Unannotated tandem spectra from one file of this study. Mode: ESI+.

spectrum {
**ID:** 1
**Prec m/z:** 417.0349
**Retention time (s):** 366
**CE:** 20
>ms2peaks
[417.0342,36]
[373.0446,51]
[329.0549,11]
[327.0384,11]
[316.0230,100]
[272.0331,22]
[254.9913,22]
[252.9908,15]
[208.9857,6]
[181.0609,4]
}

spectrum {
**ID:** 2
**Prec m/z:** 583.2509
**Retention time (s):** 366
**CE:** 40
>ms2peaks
[397.0385,5]
[277.0270,8]
[263.9956,5]
[205.0977,6]
[188.0710,100]
[172.0372,5]
[146.0604,10]
}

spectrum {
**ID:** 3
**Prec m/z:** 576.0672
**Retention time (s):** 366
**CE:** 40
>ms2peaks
[418.0442,10]
[400.0345,78]
[382.0240,12]
[372.0398,20]
[357.0293,20]
[323.0078,8]
[311.0080,20]
[303.9908,11]
[299.9957,7]
[291.9910,15]
[287.9959,7]
[287.0079,15]
[285.9803,11]
[276.0179,6]
[275.9957,24]
[273.9803,11]
[272.0009,17]
[268.9972,20]
[263.9959,100]
[260.0010,15]
[257.9852,18]
[245.9853,47]
[239.9957,6]
[233.9850,6]
[221.9854,21]
[197.0674,9]
[193.9905,10]
[132.0447,22]
}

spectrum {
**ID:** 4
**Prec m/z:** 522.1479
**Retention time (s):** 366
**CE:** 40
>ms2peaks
[276.0182,5]
[132.0448,100]
}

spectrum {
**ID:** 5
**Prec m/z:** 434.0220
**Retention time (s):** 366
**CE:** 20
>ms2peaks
[354.0655,8]
[330.0653,6]
[312.0547,10]
[305.9958,20]
[287.9853,100]
[269.9747,29]
}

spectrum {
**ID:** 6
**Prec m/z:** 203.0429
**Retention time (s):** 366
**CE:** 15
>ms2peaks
[203.0429,100]
[198.0062,3]
[180.0612,1]
[180.0438,1]
[179.9956,19]
[178.9752,2]
[177.0196,1]
[175.0867,5]
[161.9667,2]
[160.9847,2]
[160.9646,2]
[157.1012,1]
[147.0918,1]
[146.0215,5]
[132.9696,2]
}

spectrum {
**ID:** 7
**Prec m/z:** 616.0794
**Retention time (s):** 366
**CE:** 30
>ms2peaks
[354.0656,8]
[330.0647,6]
[312.0540,11]
[305.9954,18]
[287.9847,100]
[281.0334,8]
[274.9893,7]
[269.9742,26]
[257.0334,4]
[239.0229,5]
[237.0433,7]
[219.0323,4]
[208.0278,5]
[172.9426,6]
[134.9962,5]
[116.9858,4]
}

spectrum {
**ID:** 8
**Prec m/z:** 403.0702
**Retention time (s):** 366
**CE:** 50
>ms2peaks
[213.0433,53]
[197.0120,9]
[195.0327,100]
[193.0169,12]
[177.0221,29]
[134.9963,47]
[116.9857,71]
[98.9752,54]
[72.0806,7]
[56.9646,37]
}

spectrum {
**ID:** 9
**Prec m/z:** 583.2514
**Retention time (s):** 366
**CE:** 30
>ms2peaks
[397.0392,6]
[310.1765,10]
[277.0271,5]
[205.0976,36]
[188.0710,100]
[172.0370,4]
[132.0446,4]
}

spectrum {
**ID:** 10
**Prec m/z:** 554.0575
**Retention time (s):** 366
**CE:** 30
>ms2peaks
[397.0423,20]
[396.0347,32]
[379.0317,48]
[378.0242,100]
[368.0401,7]
[357.9966,4]
[354.0241,10]
[350.0826,6]
[350.0294,16]
[336.0134,22]
[278.9932,5]
[259.9955,6]
[258.1445,8]
[253.9853,9]
[245.0314,5]
[242.9932,5]
[241.9851,43]
[227.0204,4]
[203.0206,4]
[197.0647,5]
[174.0501,6]
}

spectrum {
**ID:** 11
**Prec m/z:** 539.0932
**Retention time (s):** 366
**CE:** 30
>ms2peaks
[399.0813,10]
[381.0706,48]
[369.0344,17]
[363.0598,10]
[349.0440,10]
[341.0390,29]
[325.0439,8]
[323.0285,7]
[318.2528,5]
[313.0435,13]
[307.0108,6]
[301.0215,31]
[289.0438,8]
[283.0109,34]
[281.0318,9]
[273.0265,57]
[271.0328,7]
[271.0109,11]
[263.0209,10]
[257.0315,13]
[255.0158,32]
[245.0314,92]
[239.0207,6]
[227.0207,79]
[221.0313,21]
[203.0206,100]
[185.0100,37]
[166.9992,7]
}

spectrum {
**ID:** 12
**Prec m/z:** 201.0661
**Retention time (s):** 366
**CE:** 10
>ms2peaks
[201.0662,100]
[196.0286,1]
[182.9623,1]
[178.0178,2]
[160.9647,1]
[159.9693,1]
[158.9884,1]
}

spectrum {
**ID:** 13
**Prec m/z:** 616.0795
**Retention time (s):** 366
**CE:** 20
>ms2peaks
[452.0327,10]
[434.0219,31]
[421.0810,11]
[403.0703,47]
[390.0321,20]
[372.0758,15]
[372.0217,17]
[354.0652,43]
[336.9903,24]
[318.9797,14]
[305.9957,26]
[287.9851,100]
[281.0334,19]
[274.9900,12]
[269.9746,26]
}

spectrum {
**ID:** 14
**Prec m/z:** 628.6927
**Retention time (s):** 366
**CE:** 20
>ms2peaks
[628.6926,56]
[620.1883,7]
[619.6874,10]
[591.6917,4]
[511.1190,14]
[510.1159,100]
[440.1103,14]
[416.0364,7]
[415.0338,33]
[391.1250,7]
[368.0338,10]
[316.1618,12]
[259.1400,4]
[188.1031,11]
}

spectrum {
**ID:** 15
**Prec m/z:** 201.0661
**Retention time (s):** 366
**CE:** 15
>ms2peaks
[201.0662,100]
[196.0285,1]
[178.0178,1]
[160.9647,1]
[159.9693,1]
[158.9883,2]
}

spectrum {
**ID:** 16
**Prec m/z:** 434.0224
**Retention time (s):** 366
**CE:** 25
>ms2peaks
[330.0654,7]
[312.0547,15]
[305.9957,17]
[287.9852,100]
[269.9747,37]
[224.0233,21]
[208.0284,9]
[206.0128,13]
[190.0179,4]
}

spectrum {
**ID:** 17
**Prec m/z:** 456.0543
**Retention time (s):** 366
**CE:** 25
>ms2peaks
[411.0326,6]
[376.0973,60]
[287.9852,4]
[279.0655,14]
[261.0549,100]
[243.0444,19]
}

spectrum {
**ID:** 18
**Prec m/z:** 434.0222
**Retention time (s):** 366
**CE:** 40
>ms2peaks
[330.0649,6]
[312.0542,12]
[305.9955,5]
[287.9849,30]
[269.9743,10]
[242.0337,10]
[226.0387,5]
[224.0231,100]
[208.0282,43]
[206.0125,59]
[198.0440,14]
[196.0282,13]
[190.0177,20]
[188.0019,7]
[180.0654,4]
[180.0333,25]
[178.0176,24]
[160.0069,4]
[70.0651,5]
}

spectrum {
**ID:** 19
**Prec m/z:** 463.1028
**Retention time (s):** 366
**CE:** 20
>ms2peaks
[421.0805,8]
[403.0705,33]
[343.0492,7]
[299.0579,4]
[299.0432,29]
[299.0060,4]
[281.0465,31]
[281.0310,100]
[257.0467,17]
[257.0316,26]
[239.0342,54]
[239.0225,37]
[238.0038,7]
[237.0436,45]
[221.0236,16]
[221.0125,4]
[219.0331,21]
[195.0331,6]
[134.9967,27]
[116.9861,25]
[98.9757,8]
}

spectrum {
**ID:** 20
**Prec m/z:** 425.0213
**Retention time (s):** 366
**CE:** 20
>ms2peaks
[365.0355,7]
[296.9951,11]
[278.9846,100]
[261.0048,6]
[260.9742,36]
[249.0734,8]
[199.0279,4]
[185.0122,9]
[167.0015,7]
}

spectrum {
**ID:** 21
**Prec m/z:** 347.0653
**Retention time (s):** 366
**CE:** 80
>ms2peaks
[189.0435,18]
[171.0329,25]
[153.0223,4]
[128.9860,5]
[56.9649,100]
}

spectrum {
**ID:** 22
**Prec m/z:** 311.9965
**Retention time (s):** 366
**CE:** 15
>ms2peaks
[311.9963,26]
[287.9852,24]
[269.9744,15]
[266.0449,70]
[250.0148,10]
[248.0344,100]
[242.0336,5]
[232.0050,7]
[230.0238,46]
[224.0232,53]
[206.0126,36]
[188.0020,6]
[180.0882,30]
}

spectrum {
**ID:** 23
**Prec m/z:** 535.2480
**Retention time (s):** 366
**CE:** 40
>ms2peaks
[166.1229,35]
[148.1123,100]
}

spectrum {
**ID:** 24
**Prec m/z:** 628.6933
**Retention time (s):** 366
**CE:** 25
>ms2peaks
[628.6930,5]
[511.1191,15]
[510.1159,100]
[467.0972,6]
[441.1132,5]
[440.1105,40]
[421.0077,4]
[415.0339,9]
[391.1250,11]
[368.0329,4]
[327.0543,6]
[316.1618,6]
[188.1032,10]
}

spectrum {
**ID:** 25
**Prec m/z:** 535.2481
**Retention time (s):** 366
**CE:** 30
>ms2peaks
[166.1229,100]
[148.1123,86]
}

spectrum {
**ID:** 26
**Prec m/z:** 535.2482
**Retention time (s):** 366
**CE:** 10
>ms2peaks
[535.2487,10]
[166.1229,100]
[148.1123,4]
}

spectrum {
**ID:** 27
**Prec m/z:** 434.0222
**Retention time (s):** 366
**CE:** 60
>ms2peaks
[226.0386,8]
[224.0229,25]
[208.0281,78]
[206.0125,17]
[198.0437,45]
[196.0281,52]
[195.0331,5]
[190.0176,38]
[180.0332,85]
[178.0176,100]
[162.0227,7]
[160.0071,18]
[70.0652,7]
[56.9649,29]
}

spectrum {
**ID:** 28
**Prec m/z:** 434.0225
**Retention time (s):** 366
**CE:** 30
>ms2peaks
[330.0648,10]
[312.0547,18]
[305.9954,17]
[287.9851,100]
[269.9746,36]
[242.0337,6]
[224.0232,59]
[208.0283,21]
[206.0127,34]
[190.0177,10]
[188.0023,5]
}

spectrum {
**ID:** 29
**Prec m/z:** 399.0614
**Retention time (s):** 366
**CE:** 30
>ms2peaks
[399.0615,4]
[342.0396,5]
[329.0922,10]
[311.0815,7]
[285.0705,4]
[284.0706,20]
[255.0287,30]
[237.0181,54]
[219.0074,8]
[211.0388,31]
[193.0281,100]
[184.0278,5]
[175.0175,8]
[166.0172,9]
}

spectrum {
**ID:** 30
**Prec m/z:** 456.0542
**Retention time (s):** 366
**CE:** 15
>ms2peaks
[456.0543,12]
[394.1084,4]
[376.0972,100]
[261.0548,8]
}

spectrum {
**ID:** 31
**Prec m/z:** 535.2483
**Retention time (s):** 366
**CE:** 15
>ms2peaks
[166.1229,100]
[148.1124,7]
}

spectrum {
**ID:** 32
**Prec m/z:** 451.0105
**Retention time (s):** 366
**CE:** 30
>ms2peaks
[327.0541,100]
[300.0429,7]
[288.9674,12]
[288.0431,5]
[270.9567,87]
[270.0327,8]
[270.0188,5]
[255.9890,20]
[252.9905,22]
[237.9780,8]
[224.9513,55]
[209.9833,27]
[209.0007,24]
[206.9847,11]
[193.0059,4]
[181.0609,10]
[135.0551,7]
}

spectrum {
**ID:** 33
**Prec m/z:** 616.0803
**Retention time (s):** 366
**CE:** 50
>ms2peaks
[330.0651,7]
[312.0547,17]
[305.9953,6]
[287.9854,30]
[269.9744,15]
[242.0336,9]
[226.0387,6]
[224.0232,100]
[213.0433,11]
[208.0282,49]
[206.0125,74]
[198.0437,13]
[196.0279,13]
[195.0330,21]
[190.9532,10]
[190.0178,26]
[188.0020,9]
[180.0333,32]
[178.0176,26]
[172.9426,15]
[134.9963,12]
[132.0442,6]
[116.9859,15]
[98.9753,13]
[56.9648,9]
}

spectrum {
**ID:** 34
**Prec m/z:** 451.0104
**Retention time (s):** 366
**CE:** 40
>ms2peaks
[327.0539,18]
[300.0427,5]
[288.0438,6]
[270.9568,18]
[270.0329,8]
[252.9906,14]
[242.9618,10]
[234.9803,4]
[231.0213,18]
[224.9513,100]
[209.9833,37]
[209.0008,37]
[206.9850,38]
[193.0060,8]
[135.0553,19]
[124.0391,6]
[119.0603,5]
}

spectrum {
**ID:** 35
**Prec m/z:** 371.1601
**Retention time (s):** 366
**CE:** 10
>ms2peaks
[371.1600,100]
[328.1076,1]
[300.1128,1]
[291.0506,1]
[282.1021,1]
[206.0805,2]
[195.0754,1]
}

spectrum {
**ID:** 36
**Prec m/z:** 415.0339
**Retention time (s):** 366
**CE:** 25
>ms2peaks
[327.0537,100]
[325.0373,5]
[300.0428,9]
[288.0431,11]
[270.0322,4]
[239.0890,5]
[231.0214,5]
[209.0008,32]
[193.0058,5]
}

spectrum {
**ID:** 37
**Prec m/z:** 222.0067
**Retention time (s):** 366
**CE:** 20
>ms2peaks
[206.9828,72]
[204.1138,6]
[201.9776,19]
[199.0280,8]
[199.0061,19]
[198.9902,38]
[196.9910,7]
[183.9669,100]
[179.9958,7]
}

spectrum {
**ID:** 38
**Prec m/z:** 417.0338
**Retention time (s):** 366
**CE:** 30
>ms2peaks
[373.0453,4]
[327.0386,14]
[316.0226,100]
[272.0328,39]
[270.0172,17]
[254.9911,72]
[252.9905,12]
[236.9805,8]
[226.9963,5]
[215.0115,5]
[208.9856,70]
[206.9851,6]
[181.0607,9]
[164.9957,7]
[135.0555,7]
[127.0391,6]
[80.0495,4]
}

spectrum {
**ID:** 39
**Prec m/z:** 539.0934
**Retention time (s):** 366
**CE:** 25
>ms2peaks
[411.0197,8]
[399.0811,22]
[387.0453,6]
[382.0736,8]
[381.0706,91]
[369.0341,37]
[363.0596,15]
[361.0429,8]
[349.0442,11]
[343.0325,13]
[341.0391,27]
[325.0441,10]
[313.0436,8]
[301.0215,100]
[291.0372,6]
[283.0109,68]
[281.0317,15]
[273.0265,77]
[271.0109,17]
[263.0213,11]
[257.0315,23]
[255.0158,32]
[245.0314,93]
[239.0207,8]
[227.0207,50]
[221.0313,14]
[203.0206,48]
[185.0101,12]
}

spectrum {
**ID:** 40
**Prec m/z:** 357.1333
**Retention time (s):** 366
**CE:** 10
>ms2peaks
[357.1332,100]
[339.0935,1]
[333.9899,1]
[316.9031,1]
[315.9790,1]
[315.0244,1]
[313.1434,1]
[273.0756,2]
[259.0791,1]
[234.0644,1]
[216.0542,1]
[198.0443,1]
[182.0810,1]
[181.0718,2]
}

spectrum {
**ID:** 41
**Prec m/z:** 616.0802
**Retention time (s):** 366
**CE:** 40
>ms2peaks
[330.0647,9]
[312.0548,19]
[305.9959,15]
[287.9850,100]
[274.9898,6]
[269.9744,40]
[242.0334,5]
[239.0227,5]
[237.0434,5]
[224.0230,60]
[213.0433,8]
[208.0281,21]
[206.0125,35]
[195.0328,14]
[190.9532,5]
[190.0175,9]
[188.0016,5]
[172.9428,16]
[134.9964,7]
[132.0443,5]
[116.9860,15]
[98.9754,7]
}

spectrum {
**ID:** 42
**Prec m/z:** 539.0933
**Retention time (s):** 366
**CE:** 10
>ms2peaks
[539.0953,100]
[521.0819,5]
[479.0716,8]
[467.0713,5]
[449.0609,9]
[429.0567,11]
[423.0812,5]
[411.0456,16]
[399.0811,4]
[381.0706,18]
[369.0338,3]
[363.0600,3]
[362.0469,3]
[361.0429,44]
[344.0356,4]
[343.0323,55]
[325.0214,4]
[301.0215,11]
[283.0109,8]
[245.0314,2]
[227.0206,2]
}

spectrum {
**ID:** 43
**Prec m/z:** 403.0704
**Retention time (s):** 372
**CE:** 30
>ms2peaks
[319.0490,5]
[301.0385,5]
[257.0335,13]
[239.0229,25]
[237.0434,13]
[221.0122,4]
[219.0328,8]
[213.0434,58]
[195.0329,100]
[193.0168,6]
[177.0223,27]
[134.9964,72]
[116.9858,100]
[98.9753,69]
[56.9647,10]
}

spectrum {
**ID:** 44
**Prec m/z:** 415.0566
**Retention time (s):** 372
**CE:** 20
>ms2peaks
[415.0566,100]
[389.0768,1]
[371.0665,1]
[344.9768,1]
[239.0897,1]
[181.0721,1]
[133.0861,1]
[89.0598,1]
}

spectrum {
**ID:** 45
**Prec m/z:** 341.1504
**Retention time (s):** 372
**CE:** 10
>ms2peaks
[341.1504,100]
[318.0265,1]
[300.0183,1]
[299.0560,1]
[281.0451,3]
[258.0052,1]
[238.0155,1]
[219.0403,1]
[165.0552,1]
[114.0663,1]
}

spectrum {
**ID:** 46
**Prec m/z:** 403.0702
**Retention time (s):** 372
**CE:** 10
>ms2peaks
[403.0705,44]
[361.0595,7]
[322.0594,5]
[299.0435,100]
[281.0331,45]
[275.0440,4]
[257.0330,51]
[255.0538,17]
[239.0221,7]
[237.0433,25]
[153.0069,6]
[134.9965,13]
[116.9859,9]
}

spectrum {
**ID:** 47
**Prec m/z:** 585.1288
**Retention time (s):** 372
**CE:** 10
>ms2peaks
[585.1268,9]
[546.2484,4]
[487.5138,5]
[457.6992,4]
[422.8352,4]
[421.0812,26]
[404.0366,4]
[403.0697,100]
[372.0387,6]
[348.1950,4]
[281.0334,8]
[263.8393,4]
[217.7545,4]
[192.1484,4]
[166.0674,4]
[132.1222,4]
}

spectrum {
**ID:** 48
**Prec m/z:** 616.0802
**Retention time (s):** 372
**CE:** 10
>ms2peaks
[616.0800,20]
[536.1231,33]
[499.3808,7]
[483.0273,74]
[452.0322,37]
[436.3039,7]
[434.0217,100]
[403.0694,36]
[394.8821,6]
[354.0645,14]
[336.9900,18]
[318.9793,19]
[286.0024,7]
[281.2255,7]
[269.7881,7]
[253.9266,8]
[222.2361,4]
[194.9510,7]
[138.0330,5]
[135.8941,7]
[50.9597,4]
}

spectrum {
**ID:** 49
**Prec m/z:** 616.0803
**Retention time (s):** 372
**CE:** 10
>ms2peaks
[616.0803,14]
[536.1224,33]
[501.0382,6]
[483.0267,66]
[452.0323,40]
[434.0217,100]
[403.0705,36]
[403.0261,4]
[372.0797,5]
[354.0650,8]
[336.9900,18]
[318.9793,17]
[287.9846,9]
}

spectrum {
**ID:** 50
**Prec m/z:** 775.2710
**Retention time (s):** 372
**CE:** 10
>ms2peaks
[292.1479,8]
[291.1445,100]
}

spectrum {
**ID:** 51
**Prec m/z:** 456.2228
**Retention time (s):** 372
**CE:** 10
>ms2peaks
[456.2226,100]
[58.0642,9]
}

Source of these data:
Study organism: Homo sapiens
Title: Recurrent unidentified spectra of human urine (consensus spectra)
